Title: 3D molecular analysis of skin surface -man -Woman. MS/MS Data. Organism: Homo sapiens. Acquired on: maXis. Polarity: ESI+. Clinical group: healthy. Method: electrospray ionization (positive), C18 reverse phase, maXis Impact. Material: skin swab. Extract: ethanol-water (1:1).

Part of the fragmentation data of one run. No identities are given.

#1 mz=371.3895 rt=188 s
109.1045 482
137.0938 465
209.1508 657
219.1137 438
230.1120 491
252.1234 999
274.1382 649
288.1550 465
311.2263 456
327.1756 438
331.1789 438
347.1808 482
352.1192 508
360.6988 807
361.2507 640
368.7166 902
369.1815 675
369.2286 692

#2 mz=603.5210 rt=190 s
137.0588 345
217.0891 345
236.1015 373
239.0519 324
245.0700 352
265.1060 640
296.0581 387
332.1183 352
340.0925 345
354.0821 331
397.1159 352
415.1600 633
416.1739 999
417.1687 394
419.0650 345
503.2309 366
601.3060 401
601.8599 338

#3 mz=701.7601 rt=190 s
124.0471 363
165.0670 314
181.0487 999
266.1181 346
291.1588 322
313.0648 435
361.0843 355
401.1468 395
416.1617 387
437.2957 339
445.1953 322
514.6144 371
556.1488 475
607.1729 411
609.1307 346
617.1618 322
629.3920 322
698.2450 322

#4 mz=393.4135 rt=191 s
113.0722 447
136.1147 475
167.0697 466
187.0923 504
189.0516 457
195.1267 533
208.0971 523
211.1148 504
252.1245 999
261.1229 475
274.1400 590
296.1467 761
299.1406 599
373.7272 542
382.2230 932
390.7261 533
391.1773 485
391.2376 618

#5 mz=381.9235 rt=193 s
133.0838 463
166.0938 505
188.1024 578
206.0944 473
232.1259 673
241.1432 526
281.1390 473
298.1671 463
311.9850 473
325.1998 599
335.1678 484
342.1065 536
357.0877 536
359.1210 621
371.1890 999
374.2199 505
374.7243 484
374.8668 494

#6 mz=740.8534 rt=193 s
175.2061 775
263.0016 758
283.1309 689
307.1503 672
367.0908 844
371.0894 689
453.2505 655
495.6671 999
501.2379 689
505.0405 672
545.6643 775
564.3203 775
605.2086 947
617.7158 879
642.7811 827
649.1380 741
663.6155 896
679.4141 706

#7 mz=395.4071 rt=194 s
133.0654 789
138.9967 999
152.1150 701
243.0992 666
245.0763 789
259.0283 666
267.1612 877
273.1066 719
275.9617 771
279.1906 649
307.0627 736
335.1022 666
336.1375 649
337.0976 911
345.0534 701
345.1236 736
377.3133 596
393.1850 684

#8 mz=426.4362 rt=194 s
217.1301 118
270.7768 126
305.9064 120
307.1117 115
360.6835 134
362.1891 124
362.7024 124
387.1002 136
393.2014 176
412.0316 118
415.2190 999
415.7213 634
416.2209 445
423.7314 552
424.1950 162
424.2371 258
424.6991 132
424.7458 294

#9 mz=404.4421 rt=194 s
137.0564 450
137.1147 540
147.0436 576
151.0370 495
177.1120 468
197.1805 558
211.9511 486
219.1164 999
223.1139 549
241.1357 531
263.1402 486
268.9039 477
285.1674 639
305.1574 450
323.2434 468
361.1107 531
371.2233 468
393.2177 477

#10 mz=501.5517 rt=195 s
206.8548 494
250.1421 584
253.1122 494
257.0847 494
259.1017 494
267.1155 539
275.0830 584
285.2708 505
315.1100 505
316.1670 572
319.1495 606
327.1221 505
415.2488 561
416.1251 707
426.2523 550
483.2004 595
499.1553 718
499.2453 999

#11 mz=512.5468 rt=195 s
121.1193 632
127.0883 691
137.0587 779
181.0471 632
203.0434 632
217.1037 852
241.1515 691
267.1220 661
267.1448 750
268.0757 646
368.2122 632
393.2177 985
401.0988 808
411.7650 720
440.1422 823
479.1718 735
509.2299 926
510.2990 999

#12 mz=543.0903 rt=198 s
123.0408 276
173.0765 287
195.1239 281
260.1469 281
268.8354 259
294.2053 309
387.1315 281
393.2039 287
437.2540 276
459.2173 276
466.2669 270
514.2758 326
531.8108 524
532.3092 265
534.2936 999
534.7980 276
541.2690 464
541.3054 414

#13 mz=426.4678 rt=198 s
133.0838 801
186.0975 615
203.7983 549
217.1066 560
219.1313 549
232.1011 538
279.1306 560
307.1756 999
329.6859 626
342.7064 725
351.1851 801
381.1919 582
415.2569 549
415.7152 615
417.2380 824
417.7503 571
418.2384 571
424.2294 725

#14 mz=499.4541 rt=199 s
139.0386 473
155.0667 494
207.0295 516
211.0744 430
225.0859 484
243.1392 462
248.0319 430
304.1342 441
312.0905 430
313.0966 602
335.0767 462
403.1939 527
455.1545 537
457.2625 441
463.1831 505
478.2186 430
497.0235 505
497.1880 999

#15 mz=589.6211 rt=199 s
175.0323 428
285.0761 428
363.1708 419
389.1703 660
392.6874 419
445.2038 419
515.1740 517
551.2468 419
557.3227 464
565.6776 491
567.2997 428
578.3310 651
579.3204 500
586.8000 437
586.8431 660
587.1599 633
587.3376 999
587.8477 713

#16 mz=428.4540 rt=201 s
177.1128 682
181.0483 623
200.0465 693
233.0723 588
241.1022 564
243.1457 658
310.2057 564
352.0297 599
354.1197 670
385.6612 623
393.3265 553
404.2255 705
415.2531 564
417.2261 635
417.7278 999
425.7536 670
426.2543 658
426.7135 623

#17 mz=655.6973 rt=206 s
102.9888 331
137.0937 265
139.0741 313
180.0776 319
267.1513 289
268.1865 289
361.0351 289
393.2134 391
437.2415 271
462.7205 271
494.9052 265
536.8220 343
637.6906 319
644.3586 397
652.3541 325
652.8679 421
653.3759 999
653.8774 746

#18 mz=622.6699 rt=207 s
133.0848 531
137.0589 584
172.0024 531
188.0735 542
246.0991 552
371.8411 659
375.1983 521
382.1290 531
385.2198 616
407.1311 542
456.2547 616
525.2815 563
600.3514 552
611.3643 999
615.3098 574
619.8641 521
620.3597 616
620.8702 659

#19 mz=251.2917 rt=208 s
107.0835 759
130.0461 200
132.9530 799
161.0628 879
166.9874 759
176.9328 779
178.0807 799
179.0379 999
212.0063 719
217.0774 839
249.1394 599

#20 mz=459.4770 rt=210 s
150.0507 450
175.0690 504
221.0560 396
242.8013 486
243.1114 414
247.0644 396
314.1782 468
331.1797 423
358.2201 495
382.7046 504
395.0328 378
449.9351 378
451.9167 999
452.2489 432
452.9071 486
453.2925 432
457.2342 864
457.8992 693

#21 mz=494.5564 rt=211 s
102.0681 380
114.0900 366
133.0928 338
177.1121 999
198.0672 373
221.1364 317
243.1486 324
266.1635 415
287.1728 352
449.1630 373
459.2386 373
473.9109 394
474.2408 366
478.1791 352
479.5638 366
483.2791 338
489.1144 324
489.2773 324

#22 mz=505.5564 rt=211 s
134.0863 525
137.0587 659
163.1450 525
223.1139 607
237.0747 556
241.1268 587
261.2296 628
297.1855 535
326.9746 484
327.1221 515
357.1062 515
443.7856 535
470.1419 505
490.9160 607
502.2359 669
502.9317 607
503.2643 999
503.3127 721

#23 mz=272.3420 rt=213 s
107.0463 409
108.0864 418
128.9523 391
147.0774 391
157.0600 454
158.9634 518
161.0954 463
171.0770 999
172.0962 427
191.0759 372
198.1081 354
201.0551 363
215.1402 500
217.2062 363
227.2094 363
237.1451 372
239.0641 500
247.0424 500

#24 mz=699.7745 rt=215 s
124.0559 223
181.0443 330
219.0959 223
239.1422 223
295.1547 241
305.1515 201
311.1452 245
338.6846 205
355.1197 196
356.1028 219
434.1180 214
592.4846 205
646.8882 214
679.1799 236
697.2438 999
697.3830 232
697.6675 236
698.2483 714

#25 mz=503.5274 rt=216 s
133.0814 856
247.0831 437
269.1388 508
301.1398 482
343.1780 517
365.0385 464
387.8992 455
415.1271 455
460.9159 535
483.7166 500
488.9340 473
494.9714 464
496.2738 847
496.5908 535
500.6718 589
501.2572 999
501.5970 999
501.9568 758

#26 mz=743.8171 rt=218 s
216.1022 595
221.0709 516
287.1392 550
355.1088 651
446.6660 819
492.1602 606
503.2489 550
522.2212 494
527.0111 561
637.7863 527
652.7016 606
652.8083 539
662.1758 640
705.2451 527
732.3980 539
740.1133 662
740.9304 999
742.2531 516

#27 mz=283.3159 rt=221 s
107.0496 999
107.8549 237
108.0616 293
111.1257 281
122.9702 343
133.0677 244
165.0670 275
166.0758 269
189.1200 256
192.1364 244
198.0057 287
208.0987 319
211.0744 250
230.7512 237
232.0952 275
253.1598 293
263.0983 237
281.1722 262

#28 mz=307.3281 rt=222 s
97.0672 400
129.0518 455
130.0892 466
133.0654 477
136.9307 400
141.0758 666
147.1184 488
163.1527 455
165.0542 411
176.0393 599
203.1031 522
208.1045 511
212.9837 688
241.1238 644
268.0595 433
291.2029 477
305.1583 999
305.1970 433

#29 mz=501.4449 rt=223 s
160.9921 97
161.1006 96
184.1025 84
186.1465 92
194.0443 88
209.0788 84
269.1325 84
278.0680 102
287.9491 102
336.7251 90
346.1002 84
353.2104 92
390.2859 88
441.1480 999
442.1514 183
443.1491 119
474.9131 96
489.1633 111

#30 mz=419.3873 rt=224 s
107.9107 240
117.0703 222
145.0634 454
167.0718 253
173.0621 231
190.0595 336
205.0863 999
209.0529 266
217.0861 559
235.0934 419
235.1365 262
247.0914 222
260.0541 240
265.1062 873
266.1066 305
401.1574 401
401.2028 231
402.1588 227

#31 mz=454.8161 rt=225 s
145.0167 195
161.1310 153
181.0536 172
182.8654 188
193.1197 165
221.1360 214
287.1393 168
305.1241 176
394.2189 145
411.1317 199
415.4073 180
439.1329 153
441.2076 168
447.2645 210
452.1583 157
452.9119 157
453.1996 249
453.2776 999

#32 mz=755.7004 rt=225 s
95.0470 223
147.0389 282
155.1113 276
200.8015 229
207.0467 271
262.2471 250
285.0291 282
303.0804 255
337.1374 999
380.2138 276
393.2042 229
441.3038 260
522.9537 266
525.2906 234
580.0027 223
621.1528 276
644.7906 250
739.3180 260

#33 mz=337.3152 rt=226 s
119.9355 684
139.0531 849
149.0580 452
192.1199 726
207.0982 534
219.9363 506
225.0829 493
225.1456 561
257.0115 424
268.0010 616
294.0042 602
299.1717 739
299.2749 698
319.2528 452
321.1292 602
335.1204 370
335.1807 999
335.2188 465

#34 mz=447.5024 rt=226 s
144.0742 333
180.0750 377
190.1201 364
199.1245 999
221.1359 308
243.1507 333
254.1454 352
265.1583 314
271.8027 320
295.9419 289
323.8413 352
351.2237 283
371.2389 295
376.8303 339
415.2693 402
421.1778 333
438.2784 358
439.9254 314

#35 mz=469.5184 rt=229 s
125.0886 706
159.1065 521
166.0911 576
177.1110 662
221.1397 630
232.1314 673
254.1388 999
265.1581 684
286.1755 640
393.1249 630
395.2187 608
432.2211 630
441.1320 532
444.1294 565
447.1747 597
451.2740 543
462.2625 576
467.2571 901

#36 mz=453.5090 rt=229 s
171.1031 290
185.0458 277
217.0157 284
220.8755 264
249.2616 245
257.9500 245
273.0998 258
277.1395 258
291.8721 348
321.1610 251
367.0524 232
373.1580 309
393.1801 251
416.1371 322
432.5235 354
434.2218 329
451.2316 361
451.2594 999

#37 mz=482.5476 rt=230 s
139.0319 289
173.0713 341
199.1215 260
221.1359 999
243.1425 600
249.1455 266
257.8062 352
270.8423 347
273.1490 271
285.1062 260
301.8378 277
344.2073 260
351.2534 260
416.1373 266
427.0291 266
449.2263 271
476.9438 289
480.2505 318

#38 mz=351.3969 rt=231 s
114.1389 698
153.1080 825
159.1040 999
181.1017 634
207.1354 587
209.0758 587
230.7542 698
240.1330 587
263.3049 634
275.1590 587
292.1442 952
302.7823 698
317.1337 698
331.2522 618
333.2180 618
337.1925 618
346.9260 603
349.1937 983

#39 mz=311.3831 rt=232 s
93.0709 328
123.0828 336
151.0395 336
153.1572 360
155.1062 440
157.1125 392
173.0111 368
189.1282 304
192.0840 360
195.1434 344
211.1688 999
218.1046 304
239.1596 392
293.1688 336
296.1917 328
296.2191 336
296.9935 336
309.1951 536

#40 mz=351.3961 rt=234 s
74.9099 160
107.0834 172
177.0571 152
192.9785 144
211.1756 160
212.1337 148
221.0442 152
233.0601 164
236.1382 156
246.3019 144
269.1552 137
279.0808 199
303.1079 168
309.1726 160
332.1183 164
332.1945 179
344.9867 148
349.1957 999

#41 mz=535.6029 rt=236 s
133.0839 521
155.0914 436
175.0770 470
177.1103 999
186.1247 571
221.1389 898
239.1462 428
252.1698 436
265.1627 806
271.1372 428
280.1722 445
377.1741 436
413.8594 537
443.1699 436
450.2942 462
499.3418 420
521.3531 420
533.6278 453

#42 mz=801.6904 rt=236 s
137.0565 762
159.1141 881
175.1139 779
202.0779 711
205.0559 864
205.0872 931
216.0964 779
277.1330 745
304.3459 796
314.1043 965
399.1368 745
469.1891 779
596.0164 796
654.1003 898
715.2569 745
791.7771 999
798.2908 813
799.2630 779

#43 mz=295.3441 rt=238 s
111.0837 408
113.0912 272
123.0783 279
135.0974 326
143.0822 272
145.0502 347
147.1160 245
160.1291 999
161.1434 306
163.9593 360
192.8514 245
193.0919 258
193.1610 306
217.1975 258
221.0945 306
267.1318 272
278.1773 265
293.2420 272

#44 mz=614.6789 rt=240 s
117.0935 233
174.8822 257
254.1358 229
268.7082 275
344.1631 299
507.2762 261
592.6944 285
607.0209 266
607.3936 303
607.6985 252
611.0555 490
611.3357 247
611.4067 233
612.2561 229
612.3271 290
612.7021 999
613.0373 546
614.6879 504

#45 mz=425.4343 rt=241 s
93.0690 770
131.1352 836
155.1013 999
204.0882 688
229.1580 557
238.9812 737
251.1628 639
269.8576 606
270.1453 836
296.1164 885
300.0981 753
333.0618 639
357.0124 639
384.1503 836
409.2495 606
410.9137 622
416.1252 770
423.2015 688

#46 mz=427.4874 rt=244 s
107.0484 981
107.0875 802
111.0753 714
141.0640 999
151.1128 874
163.0714 678
181.0616 624
205.9743 838
209.1161 695
292.9576 660
307.0944 749
350.2100 785
351.2161 678
360.0981 927
379.6978 802
385.2313 660
414.2156 892
425.2096 945

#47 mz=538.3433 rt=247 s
166.0886 545
178.0807 504
221.1340 999
243.1581 496
265.1745 479
298.0439 463
301.8380 471
309.1622 520
309.1884 707
324.1732 528
353.7153 658
390.7498 496
522.3121 585
531.9514 520
532.5620 487
533.0948 561
534.0635 593
536.8226 487

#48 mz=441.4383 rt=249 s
150.0605 564
175.0744 637
188.0980 579
193.1085 637
203.0918 999
210.1071 680
213.0535 782
224.0750 724
238.9659 738
261.1140 753
275.1293 666
329.1076 666
341.7127 738
369.1255 579
405.2221 782
424.1353 753
425.2940 622
439.2036 709

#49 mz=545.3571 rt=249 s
102.0669 538
111.0732 350
133.0839 908
155.1019 355
177.1117 740
199.1225 644
212.1325 401
221.1348 979
243.1482 999
309.1867 517
335.7108 396
353.2066 360
397.2389 456
507.2743 406
523.1720 330
527.0751 340
538.0746 335
543.8447 335

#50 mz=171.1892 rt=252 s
93.0728 854
107.0917 854
111.0480 935
113.9413 838
124.0227 612
126.1389 999
128.9546 677
130.0097 725
131.9270 451
156.1089 790

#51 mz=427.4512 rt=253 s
155.1062 758
157.9566 775
191.9626 620
209.1131 999
211.0800 655
227.1202 638
241.0959 706
254.1357 758
286.0207 672
291.1518 620
297.1100 861
304.2937 620
377.2279 689
386.1729 741
395.2305 689
399.1843 603
418.1570 723
425.2545 706

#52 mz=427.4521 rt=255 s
133.0879 401
155.0962 410
164.0688 500
177.1129 437
243.0958 455
269.9979 428
277.1791 473
298.7963 464
329.0829 437
356.1103 500
361.1029 500
370.1925 437
377.2356 553
381.1490 464
396.2199 419
407.1306 446
425.1436 428
425.2454 999

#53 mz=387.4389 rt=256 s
97.1162 781
123.0429 617
126.0964 817
165.0566 781
182.0695 636
190.9384 817
278.2502 672
282.8728 817
294.1233 763
328.1844 763
332.2305 745
336.1845 745
337.0972 581
339.1205 636
340.1326 545
350.1501 999
373.2078 726
385.2231 726

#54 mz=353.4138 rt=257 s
101.0814 427
103.9258 510
163.1119 479
168.8281 395
195.2210 187
202.0748 375
228.9410 395
236.0708 583
265.1450 437
267.1219 281
293.2060 364
295.0351 333
323.0858 364
336.2027 531
351.1450 198
351.1711 312
351.2110 999
351.2494 343

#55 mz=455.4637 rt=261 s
102.0682 625
134.9149 582
158.9611 569
243.1147 735
265.1454 555
336.9990 735
337.2474 555
391.2063 666
401.1629 707
401.2984 596
403.0662 569
419.2078 763
436.2688 777
449.2309 874
449.3658 944
450.4674 735
453.0769 999
453.2205 625

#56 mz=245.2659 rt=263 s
103.9016 514
118.1033 95
130.1255 381
134.9981 314
169.9781 514
182.1181 590
187.1162 999
199.0739 190
203.0804 114
203.2534 152
211.0831 409

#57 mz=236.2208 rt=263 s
114.9482 853
116.9751 755
128.9841 999
150.0946 877
155.0815 536
169.0119 974
175.9707 974
199.1302 901
201.0750 414

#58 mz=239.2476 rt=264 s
90.9031 203
98.9702 222
107.0855 629
133.0837 629
155.9599 611
159.9737 740
181.0134 777
181.0402 592
181.0777 518
195.1184 999
205.1157 722
213.9256 703
236.2025 629

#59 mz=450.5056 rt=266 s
126.1010 463
166.0886 330
189.1063 316
221.7815 375
227.1340 389
227.7686 375
245.1363 793
246.1365 323
260.8986 389
263.0693 301
304.0440 301
309.1901 375
397.2226 823
398.2258 338
415.2298 999
416.2391 353
443.8697 543
448.2275 316

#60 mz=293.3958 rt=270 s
102.0902 780
114.0922 512
130.0710 646
138.0786 451
142.1176 487
160.1314 999
203.0403 463
211.9830 634
222.0867 804
235.1303 695
248.7374 682
264.1094 780
273.2201 548
274.0906 536
278.1873 597
280.9854 536
291.1757 463
291.2232 707

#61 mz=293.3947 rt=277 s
80.8796 917
102.0783 737
110.1004 590
130.9964 983
158.1194 737
158.9662 999
160.1299 835
166.1273 688
183.0957 639
195.0603 786
211.9863 573
224.0514 590
234.8866 590
235.1245 573
272.1377 622
279.2274 639
291.2228 754
291.2419 900

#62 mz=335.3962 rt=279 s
129.0724 597
130.0281 495
165.9684 504
195.0770 439
195.7668 345
202.1404 476
220.0724 420
246.1057 205
281.9707 439
293.1709 439
295.1179 355
298.8040 420
301.2096 327
306.1995 280
332.8192 345
333.1163 429
333.1641 308
333.2050 999

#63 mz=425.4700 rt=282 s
119.0480 666
135.0027 733
187.0516 616
229.0708 749
240.2379 666
241.0435 700
272.0816 999
310.9947 783
346.9966 716
356.1408 716
368.1361 733
371.1814 633
378.0248 633
386.2475 799
405.9876 716
407.2796 633
409.2094 666
423.9510 866

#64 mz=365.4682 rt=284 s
126.0451 585
193.1499 599
200.9198 500
206.1371 685
240.2471 599
262.2099 999
283.0772 742
283.9382 571
305.1725 642
321.2859 556
327.1078 571
346.2777 585
347.9014 613
361.2544 742
362.6513 500
363.1858 714
363.2364 756
363.9408 556

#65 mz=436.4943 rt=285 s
154.9427 759
219.9480 999
227.0993 888
231.0505 759
241.9711 740
280.9753 685
293.1790 666
295.1891 814
300.3394 759
323.9879 962
345.1271 740
377.2397 870
377.9511 759
379.1357 796
382.2027 666
397.0881 777
399.2242 740
434.2551 740

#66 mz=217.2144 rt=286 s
112.0147 542
123.9829 745
173.0610 694
188.1199 762
188.8438 999
195.0851 373
215.0856 491
215.1382 491
215.1732 423

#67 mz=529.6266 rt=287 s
103.0677 887
107.0794 521
133.0838 858
151.0763 633
155.0990 549
242.2128 535
340.9594 915
342.3570 915
349.2280 704
351.1829 563
439.0163 549
456.7353 760
492.3283 662
495.1580 704
505.1526 535
512.1353 858
513.8027 999
524.5249 760

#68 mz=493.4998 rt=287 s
102.0622 904
123.1160 999
155.0816 735
239.1229 829
263.1631 716
268.0728 923
271.1406 867
313.1848 772
319.2174 697
339.2090 810
401.8568 772
433.1653 660
433.2113 697
434.2556 810
439.2415 697
475.2230 716
475.3080 904
491.2252 829

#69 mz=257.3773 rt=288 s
131.0009 827
141.9328 224
151.1130 999
166.9772 568
178.0914 861
195.0657 689
198.8804 500
215.0331 637
255.1552 740
255.1839 293

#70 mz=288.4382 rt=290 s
88.9033 856
106.0892 556
107.1308 400
115.0741 713
119.0850 585
144.0957 571
176.9513 542
177.1393 471
187.1087 585
233.1118 513
237.9427 628
240.2256 671
266.2514 471
273.2117 999
285.9066 556

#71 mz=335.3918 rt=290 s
139.0085 758
182.0215 482
190.1174 396
191.0266 792
211.0773 792
227.7506 568
228.0570 551
240.0899 517
244.9860 654
249.9975 362
256.1095 689
258.8586 620
269.0313 620
297.1514 724
317.0913 534
319.3204 999
333.1382 430
333.1959 826

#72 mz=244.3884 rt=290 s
99.9823 684
135.0004 463
150.0508 888
170.1183 999
181.1179 777
182.9030 833
183.1695 777
204.9989 999
205.1072 629
212.1454 684

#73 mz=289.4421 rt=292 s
140.1061 784
167.0387 745
191.0952 764
214.9250 627
231.0383 764
231.0807 451
247.0894 999
273.2113 921
287.0784 980

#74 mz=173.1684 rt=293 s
129.0678 999
130.9645 807
